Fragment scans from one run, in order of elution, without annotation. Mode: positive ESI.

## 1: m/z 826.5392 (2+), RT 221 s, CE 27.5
Small (0-5%): 375.2027	327.2028	310.2827	283.1760	155.0700	137.0595	131.0699 | Medium (5-30%): 177.1126	133.0863 | Large (30-100%): 309.2795

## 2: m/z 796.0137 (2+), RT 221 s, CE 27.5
Small (0-5%): 331.1762	310.2838	287.1532	283.1771	239.1501	155.0707	131.0706 | Medium (5-30%): 177.1125 | Large (30-100%): 309.2796	133.0863

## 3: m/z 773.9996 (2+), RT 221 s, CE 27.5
Small (0-5%): 375.2025	283.1771	239.1501	137.0601	131.0705	111.0444 | Medium (5-30%): 310.2832	177.1124 | Large (30-100%): 309.2796	133.0863

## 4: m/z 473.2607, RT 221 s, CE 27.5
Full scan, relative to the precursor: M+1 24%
Medium (5-30%): 327.2899	291.1894	234.7803	188.0107	181.1744	72.0784 | Large (30-100%): 473.2642	146.9824	91.9524

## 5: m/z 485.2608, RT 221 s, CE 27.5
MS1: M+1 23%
Medium (5-30%): 448.8471	339.2918	97.9493	90.0861 | Large (30-100%): 485.2624	146.9822	104.1075	91.9535

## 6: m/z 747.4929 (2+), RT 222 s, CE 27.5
Medium (5-30%): 876.3939	388.0752	309.2825	136.7963	119.9340 | Large (30-100%): 283.2642	133.0863

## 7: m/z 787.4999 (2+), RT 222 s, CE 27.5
Medium (5-30%): 318.2625	177.7334	177.1119	138.6797	128.6207	111.8491 | Large (30-100%): 650.7283	309.2805	184.0747	133.0864

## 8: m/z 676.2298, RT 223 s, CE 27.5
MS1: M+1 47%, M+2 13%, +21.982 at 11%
Small (0-5%): 657.2052 | Medium (5-30%): 557.1655 | Large (30-100%): 616.1787

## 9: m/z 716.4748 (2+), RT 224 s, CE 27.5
Small (0-5%): 375.2003	331.1755	287.1491	155.0708	111.0445 | Medium (5-30%): 310.2827	177.1126	131.0708 | Large (30-100%): 309.2794	133.0863

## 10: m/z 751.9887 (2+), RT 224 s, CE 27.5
Small (0-5%): 311.2950	287.1501	155.0714	131.0708	113.0599 | Medium (5-30%): 310.2823	177.1125	111.0447 | Large (30-100%): 309.2793	133.0863

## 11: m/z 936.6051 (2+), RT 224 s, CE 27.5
Medium (5-30%): 1814.1931	1381.5930	1303.5956	411.6601	406.2928	361.7704	310.2829	177.1124 | Large (30-100%): 309.2795	133.0865

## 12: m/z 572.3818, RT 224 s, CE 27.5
Medium (5-30%): 182.7825 | Large (30-100%): 513.2880	184.0738	104.1073	91.9521

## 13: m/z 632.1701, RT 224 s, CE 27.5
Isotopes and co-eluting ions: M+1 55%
Medium (5-30%): 614.1593	468.1782	306.7742	283.7881	188.0912	163.8194 | Large (30-100%): 632.1744	91.9521

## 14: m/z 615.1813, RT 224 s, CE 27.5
Medium (5-30%): 556.1689	308.0344	221.2374	188.1930	157.9007	96.9934	70.9190 | Large (30-100%): 615.1863	91.9522

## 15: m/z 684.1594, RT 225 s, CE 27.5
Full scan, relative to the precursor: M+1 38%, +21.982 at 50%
Medium (5-30%): 307.3327	62.0183 | Large (30-100%): 594.1700	521.1417	498.1585	133.0864	91.9550	91.9488	89.0599

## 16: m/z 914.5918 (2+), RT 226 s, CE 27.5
Medium (5-30%): 1167.3606	1013.4891	985.8273	739.3356	672.5187	311.2952	310.2842	177.1123 | Large (30-100%): 309.2795	133.0863

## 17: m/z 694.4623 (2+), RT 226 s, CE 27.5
Small (0-5%): 743.6835	154.5793 | Medium (5-30%): 1184.4412	1134.9874	310.2817	184.0732	177.1127	155.0706 | Large (30-100%): 309.2796	133.0863

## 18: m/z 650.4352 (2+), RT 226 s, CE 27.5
Small (0-5%): 309.2787	133.0862	91.9546	91.9488 | Medium (5-30%): 650.4395 | Large (30-100%): 184.0739

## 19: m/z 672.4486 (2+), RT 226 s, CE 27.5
Medium (5-30%): 762.6376	268.8524	223.0467	184.0744	177.1124	146.9823 | Large (30-100%): 613.3485	489.3576	309.2799	133.0862

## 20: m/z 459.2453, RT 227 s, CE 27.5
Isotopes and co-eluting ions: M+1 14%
Medium (5-30%): 351.1703	284.8204	263.0299 | Large (30-100%): 459.2483	313.2734	146.9823	91.9507

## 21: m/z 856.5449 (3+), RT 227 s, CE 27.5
Medium (5-30%): 624.0301	309.2788	219.4257	204.8668	182.5068	177.1118 | Large (30-100%): 2221.1438	311.2939

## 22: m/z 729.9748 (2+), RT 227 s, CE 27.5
Small (0-5%): 184.0742 | Medium (5-30%): 310.2849	309.3148	283.1761	177.1130	155.0711	113.0602	111.0450 | Large (30-100%): 309.2796	133.0864

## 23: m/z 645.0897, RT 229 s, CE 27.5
Large (30-100%): 465.2375	286.9921	133.0861	91.9537	91.9483	89.0603

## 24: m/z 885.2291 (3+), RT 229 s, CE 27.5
Medium (5-30%): 638.8312	569.4258	496.1288 | Large (30-100%): 1717.6162	1514.0319	1057.1029	311.2952	309.2812

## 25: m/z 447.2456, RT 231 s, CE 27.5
Medium (5-30%): 405.8186	360.3320	183.9696 | Large (30-100%): 447.2503	299.2582	148.9983	91.9538	91.9489

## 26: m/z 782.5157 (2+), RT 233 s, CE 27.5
Medium (5-30%): 915.8976	331.1738	319.7471	311.2950	309.3145	217.0692	184.0740	177.1124 | Large (30-100%): 309.2794	133.0862

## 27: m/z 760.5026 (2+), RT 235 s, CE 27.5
Medium (5-30%): 1508.5833	791.3735	395.3773	320.1190	177.1133	139.9453	122.6150 | Large (30-100%): 309.2800	184.0740	133.0862

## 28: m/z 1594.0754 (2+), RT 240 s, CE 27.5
Small (0-5%): 538.3889 | Medium (5-30%): 1070.7249	1069.7214	488.2844 | Large (30-100%): 547.3580	546.3551	487.2812

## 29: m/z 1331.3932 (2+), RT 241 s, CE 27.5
Small (0-5%): 1070.7229	538.3886	341.3051 | Medium (5-30%): 1069.7205	547.3583	488.2842 | Large (30-100%): 546.3551	487.2812

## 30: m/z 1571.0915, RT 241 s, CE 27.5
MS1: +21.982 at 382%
Small (0-5%): 1047.7402	538.3876 | Medium (5-30%): 506.3618 | Large (30-100%): 524.3730	184.0740

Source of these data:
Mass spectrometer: Thermo Q Exactive Orbitrap
Run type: pooled QC
This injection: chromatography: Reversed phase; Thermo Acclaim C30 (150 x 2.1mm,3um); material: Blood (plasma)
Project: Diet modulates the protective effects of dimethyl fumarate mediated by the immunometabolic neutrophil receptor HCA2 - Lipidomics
